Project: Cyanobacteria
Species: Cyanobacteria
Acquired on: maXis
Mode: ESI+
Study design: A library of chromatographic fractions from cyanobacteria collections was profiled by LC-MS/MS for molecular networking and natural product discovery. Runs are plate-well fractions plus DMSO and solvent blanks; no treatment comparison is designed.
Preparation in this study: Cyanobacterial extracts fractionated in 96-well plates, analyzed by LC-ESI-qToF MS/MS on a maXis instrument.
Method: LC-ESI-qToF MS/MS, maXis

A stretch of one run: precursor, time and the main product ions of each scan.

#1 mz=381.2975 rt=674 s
INTENSE at m/z 342.222.
MODERATE at m/z 217.099; 245.131; 259.152; 343.225; 344.219; 381.297.
FAINT at m/z 132.991; 134.981; 145.941; 175.054; 178.026; 189.064; 216.080; 218.100; 226.953; 231.118; 246.130; 256.179; 271.167; 273.162; 274.170; 315.213; 339.156; 341.252; 343.395; 368.024; 378.347; 379.398.

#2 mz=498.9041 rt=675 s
INTENSE at m/z 226.951.
MODERATE at m/z 158.964; 184.888; 252.880; 362.931; 430.915; 441.297; 496.481.
FAINT at m/z 163.074; 227.960; 228.952; 271.278; 294.947; 320.859; 334.225; 362.341; 388.848; 455.321; 456.839; 463.272; 484.488; 495.569; 496.321; 496.370; 496.531; 496.576; 496.810; 497.307.

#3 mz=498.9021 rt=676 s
INTENSE at m/z 226.951; 362.929.
MODERATE at m/z 294.941; 430.919; 495.569; 496.567.
FAINT at m/z 102.041; 146.116; 158.964; 162.937; 184.884; 190.128; 205.918; 216.915; 219.148; 220.136; 224.976; 252.874; 257.229; 292.961; 294.998; 320.863; 366.426; 381.280; 386.877; 388.851; 430.250; 432.925; 461.882; 472.806; 490.302; 496.403; 496.484; 496.838; 497.305; 497.352.

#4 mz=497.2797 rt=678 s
INTENSE at m/z 226.952; 494.567; 495.567; 497.278.
MODERATE at m/z 158.962; 294.936; 362.926; 495.290.
FAINT at m/z 143.086; 159.964; 169.102; 221.135; 224.979; 227.949; 232.177; 242.283; 268.301; 295.183; 324.889; 327.895; 362.971; 363.779; 398.234; 430.916; 471.785; 472.789; 480.292; 482.970; 487.872; 489.811; 489.896; 491.695; 495.339.

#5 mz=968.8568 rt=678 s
INTENSE at m/z 438.503; 439.503.
MODERATE at m/z 226.948; 362.932; 497.280.
FAINT at m/z 186.958; 228.958; 285.844; 309.132; 317.140; 320.857; 336.201; 348.114; 364.250; 429.326; 430.921; 473.317; 490.769; 566.883; 593.821; 683.556; 696.958; 699.545; 702.875; 704.571; 741.718; 753.899; 804.873; 829.755; 831.889; 834.261; 838.831; 839.830; 886.068; 899.741; 949.496.

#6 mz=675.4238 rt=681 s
INTENSE at m/z 675.421.
MODERATE at m/z 146.118; 226.952; 263.142; 672.414.
FAINT at m/z 101.116; 118.122; 142.939; 147.116; 148.011; 158.970; 164.927; 200.950; 217.087; 232.908; 262.151; 349.195; 362.982; 380.200; 383.135; 392.353; 417.201; 473.836; 530.382; 544.339; 561.887; 563.346; 594.296; 609.099; 610.086; 613.571; 615.446; 632.518; 644.417; 671.404; 672.640.

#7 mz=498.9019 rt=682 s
INTENSE at m/z 226.953.
MODERATE at m/z 158.966; 294.938; 362.924; 495.572; 497.356.
FAINT at m/z 129.140; 182.078; 208.089; 214.252; 217.117; 219.151; 227.954; 230.941; 256.262; 292.964; 363.934; 364.975; 386.869; 388.248; 405.723; 428.229; 429.247; 429.332; 430.911; 432.966; 440.311; 456.847; 460.821; 477.356; 496.301; 496.562; 496.811; 497.283; 497.312; 497.392.

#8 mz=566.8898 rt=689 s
INTENSE at m/z 158.965; 226.951; 287.141; 362.927; 430.910.
MODERATE at m/z 105.068; 269.119; 294.941; 295.949; 521.569.
FAINT at m/z 160.969; 227.960; 240.270; 270.316; 282.307; 283.326; 318.031; 331.752; 346.311; 350.796; 362.724; 363.922; 364.930; 382.843; 413.239; 455.381; 469.335; 480.571; 498.893; 511.558; 522.587; 536.506; 545.315; 548.582; 564.644.

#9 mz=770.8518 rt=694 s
INTENSE at m/z 158.961; 226.951; 430.910.
MODERATE at m/z 362.930; 498.894; 566.884; 705.411; 767.656.
FAINT at m/z 131.953; 135.051; 147.119; 159.100; 204.795; 213.170; 226.157; 261.192; 295.118; 296.947; 314.117; 363.931; 403.242; 435.899; 437.226; 451.220; 496.544; 497.179; 500.882; 503.804; 612.433; 632.494; 634.879; 642.772; 702.409; 702.868; 768.654; 768.734.

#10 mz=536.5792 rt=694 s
INTENSE at m/z 536.582.
MODERATE at m/z 284.288; 533.342; 534.346.
FAINT at m/z 145.096; 148.120; 158.158; 184.900; 189.122; 226.954; 254.283; 255.294; 256.262; 282.301; 284.333; 285.302; 352.808; 381.812; 394.193; 430.927; 435.276; 448.316; 451.787; 472.269; 488.378; 489.813; 492.559; 500.909; 520.574; 528.464; 533.403; 533.495; 533.842; 534.314; 534.550.

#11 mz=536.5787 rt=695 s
INTENSE at m/z 536.581.
MODERATE at m/z 284.290; 433.223; 453.794.
FAINT at m/z 158.985; 170.190; 226.946; 263.801; 268.268; 270.318; 283.316; 314.283; 325.323; 336.832; 412.264; 441.230; 489.592; 489.817; 493.561; 504.810; 533.319; 533.838; 533.891; 534.001; 534.443; 534.594.

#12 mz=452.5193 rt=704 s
INTENSE at m/z 452.519.
FAINT at m/z 187.042; 188.906; 249.153; 256.307; 260.771; 358.777; 382.303; 414.275; 450.201.

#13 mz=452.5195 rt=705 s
INTENSE at m/z 452.519.
FAINT at m/z 184.889; 187.038; 214.217; 248.989; 284.328; 319.117; 413.243; 450.459.

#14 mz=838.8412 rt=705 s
INTENSE at m/z 226.951; 566.890; 702.862.
MODERATE at m/z 158.964; 294.941; 362.926; 430.913; 634.883.
FAINT at m/z 203.177; 216.920; 229.087; 262.261; 280.995; 302.172; 321.179; 361.194; 405.358; 448.252; 453.531; 466.860; 478.200; 488.797; 503.228; 567.894; 568.891; 573.877; 591.499; 639.510; 669.541; 687.463; 703.871; 770.829; 780.569; 796.755; 821.718; 836.648.

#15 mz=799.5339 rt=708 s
INTENSE at m/z 226.950; 799.533.
MODERATE at m/z 158.962; 362.926; 430.915; 497.307; 498.902; 543.294; 566.900.
FAINT at m/z 76.890; 227.952; 239.237; 294.942; 301.208; 305.204; 313.278; 320.863; 439.121; 456.836; 462.857; 475.319; 498.706; 510.559; 544.295; 565.975; 570.887; 593.030; 637.478; 660.802; 702.883; 752.865; 752.915; 783.563; 795.602; 796.541; 797.891.

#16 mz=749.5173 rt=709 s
INTENSE at m/z 709.380; 711.381; 749.517.
MODERATE at m/z 226.951; 381.298; 693.347; 710.382; 712.380; 713.386; 746.696; 746.853; 747.586.
FAINT at m/z 159.083; 209.130; 212.116; 226.986; 240.239; 241.018; 263.232; 346.211; 406.767; 430.908; 431.911; 447.897; 456.890; 471.309; 521.310; 546.840; 631.440; 695.363; 710.465; 715.943; 716.513; 724.832; 747.546; 747.854.

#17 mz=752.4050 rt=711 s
INTENSE at m/z 709.381; 710.380; 711.379.
MODERATE at m/z 226.950; 712.387; 749.515.
FAINT at m/z 177.141; 213.013; 227.758; 239.143; 241.073; 263.129; 283.088; 319.235; 352.224; 430.667; 447.913; 463.873; 511.549; 530.851; 570.440; 673.586; 683.486; 694.350; 710.278; 710.473; 710.542; 713.377; 733.432; 739.941; 748.447; 748.584; 749.653; 750.422; 750.517; 752.412.

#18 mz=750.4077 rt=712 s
INTENSE at m/z 709.380; 710.383; 711.379.
MODERATE at m/z 712.383.
FAINT at m/z 90.980; 132.106; 158.965; 221.108; 222.146; 226.953; 240.910; 362.925; 387.216; 430.920; 469.272; 654.320; 656.749; 693.352; 694.359; 695.343; 709.542; 712.290; 713.120; 713.384; 737.929; 746.846; 747.853; 748.096; 748.552; 748.564; 748.854; 750.397.

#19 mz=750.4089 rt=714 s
INTENSE at m/z 709.377; 710.382; 711.378.
MODERATE at m/z 712.381.
FAINT at m/z 226.949; 653.319; 693.343; 695.350; 713.382; 750.415.

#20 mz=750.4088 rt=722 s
INTENSE at m/z 709.381; 710.384; 711.381.
MODERATE at m/z 712.383.
FAINT at m/z 693.350; 713.383.

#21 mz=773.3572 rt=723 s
INTENSE at m/z 226.952; 362.924; 417.013; 430.911; 473.071; 773.356.
MODERATE at m/z 147.116; 158.968; 227.952; 313.274; 345.157; 360.944; 401.223; 418.025; 474.072; 497.305; 498.303; 498.905; 566.889; 567.893; 703.450; 709.375; 770.846.
FAINT at m/z 148.122; 221.109; 263.113; 428.847; 441.285; 492.322; 636.428; 644.883; 702.860; 705.607; 707.654; 769.752; 771.637.

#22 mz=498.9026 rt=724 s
INTENSE at m/z 226.951; 362.923; 496.573.
MODERATE at m/z 158.964; 227.955; 294.940; 430.908; 495.575; 496.318.
FAINT at m/z 159.022; 184.890; 272.329; 320.866; 331.053; 366.083; 427.249; 455.322; 477.500; 495.423; 496.482; 497.378.

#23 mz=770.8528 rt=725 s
INTENSE at m/z 226.952; 498.901.
MODERATE at m/z 158.963; 345.166; 362.930; 417.009; 430.916; 473.068; 566.885; 634.871.
FAINT at m/z 147.121; 190.902; 227.955; 242.212; 254.897; 266.137; 276.936; 284.909; 294.942; 320.876; 401.230; 419.216; 422.282; 431.921; 437.183; 468.354; 474.079; 519.299; 529.139; 556.226; 567.871; 568.890; 635.924; 702.874; 703.499; 732.515.

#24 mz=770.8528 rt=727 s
INTENSE at m/z 226.952; 430.915; 498.903; 566.890.
MODERATE at m/z 158.966; 362.925; 401.232; 417.012; 473.076; 499.900; 567.889; 634.878; 636.480; 702.861.
FAINT at m/z 147.116; 227.955; 283.694; 289.101; 294.932; 313.282; 340.989; 352.225; 360.953; 363.936; 417.053; 461.338; 462.241; 474.084; 562.085; 635.888; 637.067; 637.409; 637.444; 703.441; 705.623; 768.630.

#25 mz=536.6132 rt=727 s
INTENSE at m/z 536.613.
MODERATE at m/z 226.951; 227.959; 254.284; 263.165; 336.929; 435.247; 520.571; 521.546; 533.541; 534.488.
FAINT at m/z 163.937; 272.293; 284.295; 284.335; 296.334; 347.186; 447.215; 467.269; 492.561; 506.797; 513.004; 521.582; 533.325; 533.390; 533.834; 534.561; 534.797.

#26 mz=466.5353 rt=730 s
INTENSE at m/z 466.534.
FAINT at m/z 82.071; 158.966; 159.970; 197.126; 198.223; 226.951; 228.955; 294.943; 362.932; 420.423; 463.384; 464.511.

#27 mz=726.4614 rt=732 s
INTENSE at m/z 685.436; 686.439.
MODERATE at m/z 687.442.

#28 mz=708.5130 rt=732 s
INTENSE at m/z 495.266; 551.331; 663.454; 708.507.
MODERATE at m/z 226.949; 383.135; 439.202; 496.266; 552.330; 607.396; 608.400; 664.450; 704.421; 705.420.
FAINT at m/z 158.965; 159.120; 208.118; 237.238; 290.096; 305.089; 347.253; 355.257; 383.256; 398.202; 437.342; 497.264; 553.333; 587.242; 610.401; 637.402; 648.349; 664.781; 665.470; 705.476; 706.461; 706.617.

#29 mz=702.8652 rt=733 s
INTENSE at m/z 226.950; 362.923; 430.913.
MODERATE at m/z 158.966; 345.162; 431.918; 498.897; 566.891; 634.887; 700.387.
FAINT at m/z 147.114; 175.149; 190.166; 194.153; 221.150; 228.949; 235.143; 289.098; 294.942; 320.873; 329.255; 344.358; 372.969; 388.856; 490.676; 495.255; 496.934; 499.913; 533.867; 565.464; 577.880; 634.856; 663.365; 686.462; 686.587; 700.637.

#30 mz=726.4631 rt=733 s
INTENSE at m/z 685.436; 686.439.
MODERATE at m/z 687.442.

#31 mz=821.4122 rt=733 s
INTENSE at m/z 685.432; 686.432.
MODERATE at m/z 226.950; 498.916; 687.442; 688.431.
FAINT at m/z 97.029; 115.119; 156.991; 157.089; 158.963; 161.113; 162.121; 163.122; 164.125; 165.139; 228.958; 280.989; 362.925; 418.141; 431.903; 479.511; 499.547; 535.543; 544.293; 571.486; 582.444; 683.160; 685.532; 741.501; 742.813; 751.551; 753.417; 754.483; 817.633; 818.589.

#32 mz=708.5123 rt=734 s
INTENSE at m/z 495.265; 496.268; 551.327; 552.333; 663.451; 664.455; 708.510.
MODERATE at m/z 226.952; 439.200; 440.206; 553.332; 607.386; 608.385; 665.459; 706.472.
FAINT at m/z 158.965; 214.086; 289.090; 305.079; 331.183; 362.929; 383.137; 384.141; 389.280; 407.180; 430.903; 441.200; 495.463; 497.275; 519.230; 627.534; 645.429; 663.776; 666.468; 705.423; 705.476.

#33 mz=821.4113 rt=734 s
INTENSE at m/z 685.433; 686.437.
MODERATE at m/z 158.963; 226.949; 362.928; 430.900; 456.844; 687.432; 688.461.
FAINT at m/z 122.094; 156.138; 157.099; 162.122; 163.135; 164.143; 200.951; 228.958; 232.908; 243.931; 296.947; 298.912; 319.232; 320.873; 440.219; 486.853; 488.866; 524.824; 560.195; 684.435; 685.347; 750.667; 751.840; 802.638; 803.721; 808.208; 817.770.

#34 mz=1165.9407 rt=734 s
INTENSE at m/z 685.436; 686.441.
MODERATE at m/z 158.965; 226.951.
FAINT at m/z 184.882; 256.170; 298.926; 362.929; 388.845; 420.885; 422.880; 449.940; 463.226; 495.848; 502.385; 502.536; 504.401; 505.369; 508.545; 509.545; 510.561; 551.383; 563.497; 607.397; 608.409; 634.889; 663.448; 664.478; 687.438; 726.452; 749.364; 820.111; 838.849; 906.839; 983.770; 1165.929.

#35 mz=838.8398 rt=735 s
INTENSE at m/z 226.951; 362.925.
MODERATE at m/z 158.965; 173.079; 175.131; 430.911; 566.889; 634.880; 702.865; 703.861.
FAINT at m/z 163.003; 174.123; 174.157; 179.061; 242.919; 288.154; 319.196; 363.942; 379.200; 437.330; 488.880; 498.897; 508.874; 510.362; 547.041; 570.902; 604.524; 620.469; 660.652; 674.511; 686.416; 701.389; 702.929; 704.433; 704.482; 707.967.

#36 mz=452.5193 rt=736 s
INTENSE at m/z 452.521.
MODERATE at m/z 158.962; 381.287.
FAINT at m/z 177.159; 226.958; 256.297; 367.951; 450.738.

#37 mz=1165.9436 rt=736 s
INTENSE at m/z 685.434; 686.442.
MODERATE at m/z 226.952; 430.918; 508.542; 524.824; 688.454; 1165.932.
FAINT at m/z 315.208; 352.248; 362.927; 372.732; 433.862; 470.891; 498.902; 499.890; 502.398; 509.552; 551.321; 607.387; 619.403; 629.330; 640.327; 663.438; 685.290; 685.519; 686.009; 687.446; 704.492; 770.855; 894.513; 896.818; 980.758; 1055.778; 1116.866; 1134.186.

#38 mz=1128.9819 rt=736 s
INTENSE at m/z 466.535; 467.539.
MODERATE at m/z 362.923; 468.543.
FAINT at m/z 158.974; 172.120; 243.136; 309.114; 371.173; 423.002; 446.884; 454.876; 464.521; 466.466; 467.786; 470.148; 607.423; 610.977; 628.521; 629.615; 686.431; 702.884; 705.412; 760.828; 767.485; 782.740; 795.498; 964.823; 974.826; 1009.823; 1042.787; 1058.768; 1059.565; 1107.685; 1126.697; 1128.973.

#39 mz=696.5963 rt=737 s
INTENSE at m/z 226.947; 362.925; 415.326; 416.326; 460.397; 696.593.
MODERATE at m/z 158.962; 162.117; 186.159; 228.952; 301.208; 325.216; 337.187; 352.906; 355.254; 371.829; 381.183; 430.353; 430.922; 461.417; 463.217; 472.356; 494.967; 495.277; 498.901; 505.374; 557.786; 558.854; 570.374; 692.468; 693.485; 693.553; 694.360; 694.503; 694.570; 694.863.

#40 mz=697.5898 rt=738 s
INTENSE at m/z 158.964; 415.329; 697.587.
MODERATE at m/z 226.952; 362.927; 430.913; 664.471.
FAINT at m/z 136.040; 146.104; 159.985; 240.193; 252.871; 254.977; 294.213; 311.291; 312.300; 320.880; 366.057; 410.243; 415.249; 416.319; 416.373; 422.880; 439.397; 444.070; 446.401; 460.393; 491.352; 531.498; 566.891; 571.420; 630.394; 680.640; 687.966; 690.934; 694.491.
